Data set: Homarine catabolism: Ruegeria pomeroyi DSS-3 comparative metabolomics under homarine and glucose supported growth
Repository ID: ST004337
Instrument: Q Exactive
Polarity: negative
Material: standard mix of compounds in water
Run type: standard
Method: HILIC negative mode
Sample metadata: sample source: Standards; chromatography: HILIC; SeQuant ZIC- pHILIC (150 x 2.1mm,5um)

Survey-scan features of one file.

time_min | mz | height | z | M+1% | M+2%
9.97 | 200.057 | 3.6e4 | - | - | -
9.98 | 133.051 | 2.2e5 | - | - | -
9.98 | 122.035 | 1.8e5 | - | - | -
9.98 | 174.078 | 5.0e4 | - | - | -
9.98 | 405.151 | 4.2e4 | - | - | -
10.00 | 157.051 | 2.4e5 | - | - | -
10.00 | 486.158 | 1.8e5 | - | - | -
10.00 | 210.078 | 1.0e5 | - | - | -
10.00 | 165.077 | 8.6e4 | - | - | -
10.00 | 345.097 | 8.2e4 | - | - | -
10.00 | 216.088 | 7.3e4 | - | - | -
10.00 | 183.067 | 6.3e4 | - | - | -
10.00 | 384.020 | 5.9e4 | - | - | -
10.00 | 191.057 | 5.3e4 | - | - | -
10.00 | 196.062 | 5.0e4 | - | - | -
10.00 | 334.027 | 4.9e4 | - | - | -
10.00 | 174.066 | 4.7e4 | - | - | -
10.01 | 171.516 | 1.7e5 | - | - | -
10.01 | 366.022 | 1.4e5 | - | - | -
10.01 | 663.284 | 9.4e4 | - | - | -
10.01 | 61.027 | 5.5e4 | - | - | -
10.01 | 473.282 | 4.6e4 | - | - | -
10.01 | 115.006 | 4.3e4 | - | - | -
10.01 | 241.050 | 3.8e4 | - | - | -
10.05 | 61.017 | 1.1e5 | - | - | -
10.05 | 61.026 | 4.7e4 | - | - | -
10.08 | 413.080 | 5.7e4 | - | - | -
10.08 | 261.097 | 3.9e4 | - | - | -
10.09 | 131.035 | 2.6e5 | - | - | -
10.09 | 198.078 | 1.1e5 | - | - | -
10.09 | 133.040 | 8.7e4 | - | - | -
10.09 | 160.051 | 7.6e4 | - | - | -
10.09 | 166.061 | 6.3e4 | - | - | -
10.09 | 168.077 | 6.2e4 | - | - | -
10.09 | 191.093 | 5.8e4 | - | - | -
10.09 | 213.089 | 5.7e4 | - | - | -
10.11 | 92.024 | 3.6e5 | - | - | -
10.11 | 138.066 | 1.3e5 | - | - | -
10.11 | 76.987 | 6.8e4 | - | - | -
10.11 | 150.030 | 5.6e4 | - | - | -
